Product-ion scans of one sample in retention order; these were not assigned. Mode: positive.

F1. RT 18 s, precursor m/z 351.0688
70.0655=5,
98.9754=4,
116.9859=4,
128.9855=4,
143.0187=8,
145.0079=5,
151.0076=5,
155.0196=7,
157.0349=9,
161.0112=4,
161.0300=5,
169.0184=5,
170.9964=11,
173.0299=8,
175.0446=7,
176.0270=4,
180.8941=4,
181.0183=4,
185.0294=5,
187.0449=6,
189.0048=14,
189.0213=6,
191.0225=4,
191.0402=5,
197.0226=4,
203.0391=4,
207.0172=8,
213.0065=9,
231.0146=6,
231.0362=21,
232.0123=5,
243.0348=6,
249.0457=5,
261.0109=4,
261.0447=5,
351.0695=100

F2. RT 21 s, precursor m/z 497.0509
154.9422=4,
158.9969=3,
170.9965=7,
172.9533=5,
189.0068=5,
196.9520=14,
214.9633=38,
226.9637=8,
232.9744=4,
237.0279=3,
244.9736=15,
256.9723=6,
274.9754=7,
298.9737=3,
316.9878=100,
334.9956=74,
358.0119=5

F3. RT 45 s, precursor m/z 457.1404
196.8736=4,
199.0639=18,
217.0750=22,
245.0693=5,
246.1366=3,
279.0226=6,
297.0312=100,
315.0425=55,
401.4540=4

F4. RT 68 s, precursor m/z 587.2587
66.8938=6,
103.9403=7,
142.0175=9,
160.0278=13,
183.0440=31,
201.0548=100,
203.0342=32,
219.0648=24,
221.0440=10,
224.0704=7,
225.0538=11,
227.0339=9,
243.0643=9,
268.0965=20,
269.0814=20,
271.0983=7,
273.2697=7,
310.1066=13,
329.1126=25,
373.1032=20,
459.1774=14,
501.1817=11

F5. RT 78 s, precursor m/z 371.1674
104.8802=5,
264.9607=6,
339.7442=6,
371.1677=100

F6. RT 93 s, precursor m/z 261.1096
123.0802=6,
261.1088=100

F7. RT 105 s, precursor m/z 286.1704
50.9314=5,
61.9688=7,
170.9279=6,
186.0370=7,
191.8469=7,
268.1607=18,
286.1707=100

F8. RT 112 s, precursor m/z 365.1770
76.0894=7,
141.1304=7,
158.0381=7,
169.0687=7,
172.9248=7,
219.2462=9,
347.1680=100,
365.1779=87

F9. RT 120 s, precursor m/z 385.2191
167.0702=16,
206.0970=5,
237.0279=7,
278.3370=5,
367.2103=6,
385.2203=100

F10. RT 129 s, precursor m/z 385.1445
75.0490=2,
167.0703=8,
195.0607=4,
337.9170=3,
367.1711=4,
367.2104=8,
385.1440=100

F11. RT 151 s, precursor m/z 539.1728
120.0179=6,
175.0370=28,
232.0707=18,
269.1612=6,
329.0855=13,
463.6928=6,
484.0982=6,
539.1771=100

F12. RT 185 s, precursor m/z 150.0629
105.0333=19,
106.0366=65,
150.0627=100

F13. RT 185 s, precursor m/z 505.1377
127.0759=4,
133.0858=4,
163.0277=8,
179.0011=8,
197.0122=41,
215.0224=17,
249.0434=3,
267.0540=69,
285.0639=20,
295.0490=100,
313.0606=18,
459.1314=3

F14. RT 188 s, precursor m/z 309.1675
59.0496=10,
71.0493=10,
81.0700=14,
85.0649=7,
93.0699=11,
95.0492=8,
95.0856=9,
97.0648=7,
99.0440=17,
99.0803=11,
105.0699=7,
107.0857=15,
109.0648=14,
109.1011=6,
111.0805=7,
119.0856=7,
121.1011=16,
123.0804=15,
125.0594=9,
125.0960=15,
127.1118=7,
135.0803=9,
137.0962=7,
139.0503=10,
139.0752=15,
145.1009=8,
149.0964=7,
163.1115=11,
187.1109=6,
193.1224=7,
205.1223=12,
223.1334=7,
273.1848=11,
291.1582=13,
291.1955=19,
309.1676=100

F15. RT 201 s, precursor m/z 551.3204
56.0577=5,
59.0496=8,
69.0338=18,
81.0334=6,
83.0490=8,
95.0490=11,
98.9181=6,
116.0827=6,
137.0588=9,
161.0966=10,
163.1114=8,
175.1119=18,
207.9239=7,
267.1569=7,
275.9431=9,
319.1512=7,
341.1331=7,
349.1955=8,
533.3172=8,
551.3255=100

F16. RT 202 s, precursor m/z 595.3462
79.0544=12,
81.0337=11,
83.0491=6,
107.0491=8,
367.1743=7,
381.2245=11,
479.2607=20,
573.3818=7,
595.3467=100

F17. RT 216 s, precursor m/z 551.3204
67.9529=5,
71.0494=6,
83.0492=6,
89.0595=8,
93.0698=5,
95.0496=6,
95.0852=7,
97.0651=5,
99.0441=5,
109.0648=6,
121.1014=6,
123.0416=6,
123.0803=6,
125.0961=10,
143.1070=4,
151.0751=5,
153.0903=5,
163.0742=6,
165.0896=8,
167.0682=6,
207.1000=6,
217.1592=5,
249.1081=5,
251.1255=11,
265.1422=8,
268.9428=4,
307.1497=7,
309.1661=9,
335.1454=10,
335.1817=10,
349.1994=9,
351.2145=6,
432.5230=5,
435.2366=13,
533.3105=11,
551.3231=100

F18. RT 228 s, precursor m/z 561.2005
179.0016=6,
197.0122=50,
215.0225=22,
237.0437=5,
277.0744=6,
295.0856=42,
313.0958=13,
323.0803=100,
341.0912=14,
515.1948=3

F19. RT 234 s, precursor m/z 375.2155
69.0338=8,
71.0492=5,
81.0699=7,
83.0493=6,
93.0701=5,
95.0854=8,
99.0441=13,
99.0805=6,
107.0853=11,
109.0649=9,
109.1013=6,
111.0804=5,
119.0856=6,
123.0804=9,
125.0961=10,
127.1118=9,
133.1014=6,
135.0803=8,
137.0960=7,
145.1011=7,
147.1167=6,
149.0965=10,
151.0760=6,
159.1163=7,
161.0959=7,
163.1115=6,
175.1120=6,
187.1120=6,
189.1270=6,
198.1856=15,
205.1227=10,
223.1331=7,
242.2108=5,
357.2048=15,
357.2438=7,
375.2142=100

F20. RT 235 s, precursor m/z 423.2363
67.0546=7,
71.0494=7,
81.0700=11,
83.0494=7,
83.0854=6,
93.0696=6,
95.0494=9,
95.0855=8,
99.0441=7,
105.0334=8,
107.0853=8,
109.0647=10,
109.1009=7,
111.0806=8,
121.1010=9,
123.0417=9,
123.0802=8,
123.1170=6,
125.0956=5,
127.0753=9,
127.1129=7,
133.1013=6,
135.0801=6,
137.0960=7,
139.0502=12,
145.1013=5,
147.1161=10,
151.1117=6,
153.0915=6,
163.1119=6,
193.1209=5,
195.1125=7,
235.1311=8,
265.1414=11,
405.2248=7,
423.2338=100

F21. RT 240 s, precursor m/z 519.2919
53.9821=4,
59.0497=8,
77.9306=4,
81.0701=6,
83.0492=5,
85.0648=6,
89.0597=5,
93.0699=10,
95.0850=4,
105.0699=6,
107.0855=8,
109.0645=6,
121.1009=7,
123.0807=7,
125.0960=10,
127.1119=6,
131.0854=5,
133.0868=4,
135.0802=6,
137.0964=5,
145.1008=7,
163.1116=7,
167.1058=6,
225.9495=5,
293.1385=5,
319.1533=8,
363.2161=6,
403.2097=14,
405.2277=5,
447.2929=6,
461.2903=6,
501.3137=5,
519.2972=100

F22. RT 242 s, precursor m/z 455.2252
67.0545=8,
83.0855=8,
89.0599=6,
93.0698=12,
95.0853=10,
99.0440=6,
107.0852=8,
109.0648=10,
109.1011=11,
113.0597=7,
116.9934=5,
125.0959=17,
127.0763=6,
127.1119=7,
133.1005=11,
135.0036=6,
145.1015=7,
147.1171=6,
149.0972=5,
200.1607=5,
330.7509=7,
455.2224=100

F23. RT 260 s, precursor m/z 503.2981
67.0555=5,
69.0341=9,
71.0496=7,
81.0702=9,
83.0494=9,
89.0599=7,
92.0212=5,
93.0701=11,
95.0859=5,
107.0859=11,
109.1014=8,
121.1013=8,
123.0804=10,
125.0962=11,
127.1122=10,
133.1006=7,
135.0802=8,
137.0967=7,
145.1016=10,
155.1070=9,
161.0965=7,
163.1118=10,
167.1060=6,
189.1285=7,
334.1016=6,
353.1778=6,
403.2305=8,
413.1811=6,
454.7755=6,
503.2964=100

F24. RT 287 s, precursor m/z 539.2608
59.0497=3,
105.0699=80,
107.0854=3,
149.0359=3,
187.0518=100,
243.1143=25,
299.1774=13,
363.1579=3

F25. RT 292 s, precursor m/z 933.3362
105.0336=12,
149.0598=68,
179.0018=8,
197.0119=61,
215.0225=29,
223.0272=12,
241.0379=5,
249.0444=5,
267.0536=40,
285.0638=11,
309.0451=3,
327.0542=21,
345.0670=11,
347.0100=6,
371.0800=46,
389.0907=6,
451.0372=49,
469.0467=44,
619.2248=100

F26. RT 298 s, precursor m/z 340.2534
53.0118=2,
60.0449=3,
81.0701=2,
83.0855=3,
95.0858=3,
96.0774=2,
149.0593=4,
298.2743=3,
340.2538=100

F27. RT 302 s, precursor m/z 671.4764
337.2055=7,
355.2157=73,
357.1465=4,
373.2260=100,
391.2372=8,
396.2416=5,
671.4789=11

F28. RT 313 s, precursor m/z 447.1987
133.1007=3,
365.1424=8,
383.1554=7,
401.1668=53,
419.1773=100,
424.1854=4,
437.1882=18,
442.1917=6

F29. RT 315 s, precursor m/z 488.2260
59.0497=3,
93.0700=8,
365.1444=7,
383.1562=5,
401.1672=44,
419.1775=100,
424.1830=5,
437.1885=17,
442.1938=13

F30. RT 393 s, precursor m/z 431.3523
57.0704=33,
69.0702=24,
71.0858=32,
81.0701=100,
83.0855=19,
85.1014=29,
89.0599=12,
93.0699=24,
95.0856=59,
97.1011=26,
105.0699=12,
107.0855=25,
109.1015=29,
111.1168=14,
119.0856=20,
121.1011=23,
123.1165=17,
133.1010=19,
135.1168=57,
145.1012=19,
147.1166=15,
149.1328=20,
159.1169=17,
161.1326=14,
163.1483=33,
173.1325=13,
175.1474=11,
177.1638=19,
179.1062=13,
187.1480=13,
275.2737=54,
355.2961=16,
367.3369=22,
385.3474=28,
413.3412=41,
431.3568=64

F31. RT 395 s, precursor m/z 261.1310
57.0703=1,
67.0546=2,
69.0702=1,
81.0699=3,
93.0700=3,
95.0855=2,
107.0855=3,
121.1014=2,
133.1015=2,
135.1166=2,
243.2114=4,
261.1317=100

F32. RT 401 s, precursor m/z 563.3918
124.0495=24,
165.0886=26,
207.1001=26,
207.1355=100,
208.1066=6,
249.1462=15,
251.1253=22,
266.1485=4,
267.1566=19,
337.2356=5

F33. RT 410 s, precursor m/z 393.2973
55.0546=5,
69.0705=12,
71.0855=7,
81.0701=12,
83.0856=7,
92.0333=5,
95.0855=16,
109.1012=7,
121.1012=7,
135.1166=6,
157.1014=15,
159.1170=8,
185.1323=8,
393.2970=100

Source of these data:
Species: Homo sapiens
Instrument: Q Exactive
Run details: treatment: bacteriophage therapy with antibiotics; extract: ethanol-water (1:1); material: skin swab; clinical group: Staphylococcus aureus device infection; method: C18 reverse phase, positive ESI, Q Exactive; time: day 35
Study: Bacteriophage
